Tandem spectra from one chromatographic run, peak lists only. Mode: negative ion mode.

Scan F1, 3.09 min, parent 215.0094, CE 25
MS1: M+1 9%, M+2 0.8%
214.961	1
214.970	1
215.009	100
215.058	1
215.128	1

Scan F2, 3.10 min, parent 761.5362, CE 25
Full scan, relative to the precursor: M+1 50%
255.233	21
281.248	100
282.252	4
693.550	41
761.530	5

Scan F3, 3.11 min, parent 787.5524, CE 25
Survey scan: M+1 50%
255.232	4
281.248	100
282.250	4
531.186	3
719.565	30

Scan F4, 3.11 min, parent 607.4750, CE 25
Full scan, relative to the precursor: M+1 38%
111.019	41
115.039	30
143.070	33
166.916	16
168.038	24
283.265	36
284.266	29
289.781	20
289.883	19
301.219	24
303.233	100
395.726	21

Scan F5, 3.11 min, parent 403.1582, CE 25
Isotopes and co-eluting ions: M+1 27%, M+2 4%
99.925	76
100.932	11
115.920	44
116.927	42
127.956	2
142.943	3
171.946	2
212.985	3
227.153	3
233.998	3
235.006	4
242.995	2
252.009	3
253.017	10
266.025	6
292.041	6
301.230	2
323.096	2
359.169	3
385.148	10
399.127	9
403.158	100

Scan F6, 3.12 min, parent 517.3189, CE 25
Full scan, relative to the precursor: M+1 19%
85.028	2
95.012	1
101.023	2
113.023	19
117.035	6
125.023	3
143.034	3
157.030	5
162.892	2
169.031	5
187.041	6
201.057	5
227.032	2
227.056	2
255.233	32
261.078	3
301.233	2
397.277	20
427.287	17
457.298	24
514.722	1
517.319	100

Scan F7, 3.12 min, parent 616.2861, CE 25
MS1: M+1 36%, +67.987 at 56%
112.985	3
196.038	6
227.885	2
283.264	40
480.228	2
480.310	100
548.295	19

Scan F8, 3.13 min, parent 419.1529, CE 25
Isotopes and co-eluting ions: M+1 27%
99.925	22
110.935	7
115.920	75
116.927	32
152.996	8
218.803	4
256.298	5
283.264	38
301.222	18
322.402	4
383.132	16
387.165	7
401.143	44
415.120	5
419.154	100

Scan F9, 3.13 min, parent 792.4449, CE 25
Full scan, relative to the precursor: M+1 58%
99.925	5
157.967	2
255.233	13
651.433	8
724.459	100

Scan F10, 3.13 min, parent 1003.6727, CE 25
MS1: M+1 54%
196.038	4
214.046	3
245.906	3
283.264	69
303.234	7
309.214	3
400.255	3
412.192	5
413.193	8
480.230	3
480.309	100
480.390	4
542.407	3

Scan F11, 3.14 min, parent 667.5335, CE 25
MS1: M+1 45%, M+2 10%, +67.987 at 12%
255.233	100
256.236	4
667.534	38

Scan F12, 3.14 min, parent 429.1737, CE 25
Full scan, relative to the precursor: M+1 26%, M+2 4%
99.925	56
100.932	8
115.920	100
116.928	32
172.954	12
255.232	3
280.040	3
281.049	5
294.055	3
321.080	2
381.175	2
425.142	11
429.174	59

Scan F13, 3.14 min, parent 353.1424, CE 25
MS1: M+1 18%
88.039	3
89.042	1
99.925	11
100.933	1
115.920	8
116.928	27
117.935	1
133.895	1
144.886	1
281.238	1
301.221	1
309.153	3
323.133	1
335.132	1
341.143	4
349.112	1
353.143	100

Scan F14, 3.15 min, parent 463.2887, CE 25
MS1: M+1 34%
96.959	8
110.934	1
160.891	1
174.955	2
181.033	1
228.820	1
228.844	1
281.247	1
301.233	1
463.289	100

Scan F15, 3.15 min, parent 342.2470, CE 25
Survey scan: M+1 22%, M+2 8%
216.438	20
312.255	53
342.246	100

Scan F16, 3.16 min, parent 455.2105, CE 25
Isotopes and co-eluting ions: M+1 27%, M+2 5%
99.925	14
100.925	3
100.932	6
115.920	100
116.928	26
117.935	8
118.935	4
172.954	46
255.233	2
281.248	4
381.174	4
407.189	2

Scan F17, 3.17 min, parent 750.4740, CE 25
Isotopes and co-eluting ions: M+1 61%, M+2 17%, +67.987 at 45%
99.925	12
115.920	2
116.928	3
157.966	7
211.976	2
255.233	14
281.249	16
301.231	2
358.183	3
384.195	3
396.198	2
412.192	4
414.205	2
422.213	6
438.209	5
468.220	2
494.234	2
677.447	16
750.477	100

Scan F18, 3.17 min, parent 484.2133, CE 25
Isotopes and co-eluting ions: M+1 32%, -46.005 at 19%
98.125	4
99.925	100
115.920	12
116.927	17
157.967	30
255.232	6
256.238	5
285.272	8
301.209	5
355.157	9
358.183	24
414.207	21
452.128	9
470.535	5
484.210	10

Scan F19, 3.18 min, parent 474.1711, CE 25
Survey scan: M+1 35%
92.865	8
99.925	98
115.920	100
116.927	11
144.923	30
168.037	7
187.792	8
190.964	9
254.168	9
301.212	9
321.274	9
373.813	8
429.114	11
429.173	46
430.187	10

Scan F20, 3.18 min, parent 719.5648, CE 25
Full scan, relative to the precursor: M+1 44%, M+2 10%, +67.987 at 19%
281.248	100
282.252	5
719.565	27

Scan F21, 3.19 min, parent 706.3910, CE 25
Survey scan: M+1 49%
99.925	23
115.920	21
116.928	14
253.017	5
266.024	2
283.263	2
292.041	3
301.228	3
379.159	4
385.145	7
399.126	4
403.158	100
417.137	7

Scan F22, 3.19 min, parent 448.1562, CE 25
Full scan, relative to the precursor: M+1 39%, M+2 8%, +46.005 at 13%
99.925	97
100.932	6
115.920	100
116.927	21
118.899	43
137.133	5
144.923	34
264.773	6
301.201	8
301.237	12
380.161	12
399.126	8
403.159	61
404.177	18
448.155	27

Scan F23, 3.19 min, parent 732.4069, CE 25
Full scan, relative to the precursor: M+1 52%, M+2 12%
99.925	49
100.933	3
115.920	30
116.927	30
118.965	3
181.086	3
253.019	4
292.040	3
301.226	3
346.889	3
362.807	3
399.126	5
403.099	6
403.158	100
417.137	9
425.142	11
429.174	89
672.430	6

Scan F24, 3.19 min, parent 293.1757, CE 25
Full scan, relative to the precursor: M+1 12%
96.959	2
193.158	7
220.146	17
221.129	2
221.154	79
236.105	100
249.187	4
293.178	88

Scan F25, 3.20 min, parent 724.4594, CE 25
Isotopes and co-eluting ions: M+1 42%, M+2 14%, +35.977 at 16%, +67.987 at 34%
90.047	3
99.925	18
112.985	4
116.927	3
157.967	5
217.913	4
255.232	26
283.264	5
396.195	4
412.193	5
468.220	5
480.307	4
589.170	4
599.318	3
618.965	4
651.430	15
724.460	100

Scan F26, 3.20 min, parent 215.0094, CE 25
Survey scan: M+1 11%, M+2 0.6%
214.961	1
214.970	1
215.009	100
215.048	1
215.058	1
215.128	1

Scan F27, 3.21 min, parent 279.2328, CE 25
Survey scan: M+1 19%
243.062	1
279.233	100

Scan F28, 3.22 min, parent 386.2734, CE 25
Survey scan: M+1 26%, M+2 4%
110.935	2
148.043	33
280.265	2
294.280	7
338.270	19
342.286	2
386.279	100

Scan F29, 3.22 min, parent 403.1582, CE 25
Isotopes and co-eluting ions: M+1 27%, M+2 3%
99.925	80
100.933	8
115.920	46
116.927	39
154.932	2
162.983	2
194.976	2
198.922	3
212.985	3
225.994	2
230.225	2
234.000	3
235.007	4
242.998	2
252.008	3
253.018	11
266.024	6
292.040	5
325.368	2
385.150	10
399.126	11
403.158	100

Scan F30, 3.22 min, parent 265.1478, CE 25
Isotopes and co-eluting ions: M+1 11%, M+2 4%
96.959	5
265.148	100

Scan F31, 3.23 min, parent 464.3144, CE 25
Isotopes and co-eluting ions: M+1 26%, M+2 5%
78.958	4
96.959	9
140.011	6
196.037	16
267.269	5
403.261	3
464.311	100

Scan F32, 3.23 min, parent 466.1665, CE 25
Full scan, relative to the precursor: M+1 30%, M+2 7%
98.955	16
99.925	68
100.932	14
115.920	84
116.927	45
144.923	47
175.941	52
196.038	17
269.248	68
285.044	14
311.059	18
324.067	88
343.049	80
355.049	14
382.183	15
409.168	15
410.177	100
412.191	19
421.169	29
422.177	83
453.158	91
466.166	71

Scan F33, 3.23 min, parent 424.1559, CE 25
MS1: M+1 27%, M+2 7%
99.925	85
100.933	10
115.920	84
116.928	19
120.896	3
132.922	2
144.923	30
301.231	5
379.158	100
393.136	5

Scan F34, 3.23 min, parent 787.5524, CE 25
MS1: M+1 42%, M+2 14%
79.951	2
281.248	100
282.252	4
719.565	67
787.559	3

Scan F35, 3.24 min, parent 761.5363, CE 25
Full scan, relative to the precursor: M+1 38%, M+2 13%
77.060	4
255.233	60
256.236	2
281.248	77
282.251	4
693.549	100

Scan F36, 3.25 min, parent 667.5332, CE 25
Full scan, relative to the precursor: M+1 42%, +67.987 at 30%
255.233	100
256.237	5
449.254	2
667.536	36

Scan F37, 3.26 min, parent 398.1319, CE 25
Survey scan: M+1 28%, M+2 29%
88.039	1
89.005	1
99.925	9
115.920	4
116.928	2
118.899	46
134.894	2
135.902	5
150.888	2
193.927	1
226.855	2
226.881	2
254.970	1
301.214	2
330.251	4
356.250	1
362.104	1
362.155	28
398.132	100

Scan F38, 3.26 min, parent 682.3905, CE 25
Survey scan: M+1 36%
99.925	19
115.920	14
116.927	15
221.118	5
247.134	6
255.232	9
281.248	7
292.040	4
301.200	6
301.235	8
379.105	6
379.158	100
399.124	4
403.159	59
417.139	7
478.296	4

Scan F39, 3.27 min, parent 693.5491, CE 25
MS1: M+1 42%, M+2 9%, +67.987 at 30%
77.060	2
255.233	86
256.236	3
281.248	100
282.251	5
693.549	69

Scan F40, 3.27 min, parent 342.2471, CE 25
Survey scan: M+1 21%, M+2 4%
75.008	14
110.935	13
154.048	10
168.053	12
178.219	11
262.054	11
301.212	18
312.255	36
342.244	100

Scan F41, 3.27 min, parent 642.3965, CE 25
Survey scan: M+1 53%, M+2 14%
99.925	14
115.920	3
279.233	13
344.145	3
362.155	82
395.153	13
642.396	100

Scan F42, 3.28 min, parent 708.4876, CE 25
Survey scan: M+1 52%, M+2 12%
99.925	1
115.920	1
116.927	1
177.117	1
177.135	1
379.158	5
429.173	3
708.488	100

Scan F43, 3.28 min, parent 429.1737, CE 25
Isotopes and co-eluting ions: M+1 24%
83.049	5
99.007	7
99.925	83
100.932	7
115.920	66
116.927	36
145.052	4
228.272	9
255.232	9
263.894	3
281.049	8
289.276	4
294.054	4
301.210	4
371.154	6
425.143	17
429.173	100

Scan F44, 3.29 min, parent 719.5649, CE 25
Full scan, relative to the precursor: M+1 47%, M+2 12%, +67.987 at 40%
281.248	100
282.252	5
719.565	31

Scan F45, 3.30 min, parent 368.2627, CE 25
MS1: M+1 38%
171.009	24
227.989	36
228.010	32
301.227	45
338.269	100

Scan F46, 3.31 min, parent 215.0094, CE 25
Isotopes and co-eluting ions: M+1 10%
214.960	1
215.009	100
215.048	1
215.057	1
215.128	1

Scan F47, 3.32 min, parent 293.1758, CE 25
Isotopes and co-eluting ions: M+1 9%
96.959	3
193.159	6
220.147	13
221.154	60
236.105	84
237.112	2
249.186	2
293.178	100

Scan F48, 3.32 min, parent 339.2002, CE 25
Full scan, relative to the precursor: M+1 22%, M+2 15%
75.008	12
101.023	2
113.885	1
114.938	1
146.938	1
158.927	1
270.150	1
281.248	3
295.265	4
301.223	3
339.200	100

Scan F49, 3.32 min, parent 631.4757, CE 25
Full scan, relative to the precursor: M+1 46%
89.004	79
110.941	32
140.888	35
167.070	38
226.844	100
286.846	38
301.215	86
325.997	42
395.128	37
542.295	45
563.236	43
564.256	91

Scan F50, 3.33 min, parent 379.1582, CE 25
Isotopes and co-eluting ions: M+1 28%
84.937	1
99.925	19
100.933	4
115.920	9
116.928	27
174.955	2
229.017	1
317.159	2
322.087	1
335.168	3
349.148	1
361.147	3
367.159	2
375.127	4
379.158	100

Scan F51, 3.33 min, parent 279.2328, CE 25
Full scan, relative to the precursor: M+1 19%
279.161	1
279.233	100

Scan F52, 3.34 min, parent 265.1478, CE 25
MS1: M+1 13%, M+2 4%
96.959	5
265.148	100

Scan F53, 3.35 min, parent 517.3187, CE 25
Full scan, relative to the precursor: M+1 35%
113.023	17
117.036	6
157.032	7
187.041	9
201.057	10
206.057	6
255.233	41
397.278	20
411.083	6
427.289	18
457.298	19
517.320	100

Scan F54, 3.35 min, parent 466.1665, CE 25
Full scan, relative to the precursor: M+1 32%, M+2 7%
99.925	60
100.933	14
115.920	81
116.928	44
140.011	23
144.922	41
157.931	15
175.941	52
196.038	27
269.248	56
311.059	24
314.083	13
324.067	100
343.049	86
382.182	14
405.275	20
410.177	99
412.192	21
421.168	38
422.177	74
453.158	87
466.170	64

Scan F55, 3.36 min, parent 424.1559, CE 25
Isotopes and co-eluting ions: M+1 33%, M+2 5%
99.925	87
100.933	8
115.920	92
116.928	18
144.923	37
227.968	3
301.228	3
336.187	3
356.307	2
367.156	3
375.127	3
379.158	100
380.176	4
393.136	4

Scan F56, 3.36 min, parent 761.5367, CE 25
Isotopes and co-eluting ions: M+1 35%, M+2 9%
77.061	3
226.990	5
255.233	56
256.238	2
281.249	82
282.251	4
301.222	4
693.549	100
693.690	3

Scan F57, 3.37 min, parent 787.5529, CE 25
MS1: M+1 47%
79.951	2
255.233	3
281.213	3
281.248	100
282.252	5
301.222	3
307.264	2
719.565	57

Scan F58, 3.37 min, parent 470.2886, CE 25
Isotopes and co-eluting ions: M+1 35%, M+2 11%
164.071	15
381.174	3
402.301	100
425.164	3

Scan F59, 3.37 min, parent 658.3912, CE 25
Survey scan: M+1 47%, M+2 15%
99.925	7
115.920	4
116.927	11
375.127	2
379.158	100
393.138	3

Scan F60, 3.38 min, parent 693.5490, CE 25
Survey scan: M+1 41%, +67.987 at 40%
255.233	80
256.236	4
281.248	100
282.251	5
693.549	57

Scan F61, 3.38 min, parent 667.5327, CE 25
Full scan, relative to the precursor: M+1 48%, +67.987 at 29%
255.233	100
256.236	3
464.312	3
667.531	35

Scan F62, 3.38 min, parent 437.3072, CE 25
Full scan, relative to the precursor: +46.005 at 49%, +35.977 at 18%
78.958	1
110.984	4
148.864	1
152.995	4
158.892	2
164.202	1
255.233	7
279.232	1
301.233	3
379.161	2
437.308	100

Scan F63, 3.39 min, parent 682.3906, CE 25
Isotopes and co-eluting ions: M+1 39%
99.925	21
115.920	12
116.928	17
168.051	5
255.234	14
379.158	100
403.160	54
440.002	6
442.315	6
443.707	5
609.562	5
661.418	6

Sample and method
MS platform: Thermo Q Exactive Plus Orbitrap
Sample: run type: pooled QC; method: negative mode, reversed phase C18; material: Liver; chromatography: Reversed phase; ACQUITY UPLC CSH C18 (100 x 2.1mm,1.7um)
Dataset: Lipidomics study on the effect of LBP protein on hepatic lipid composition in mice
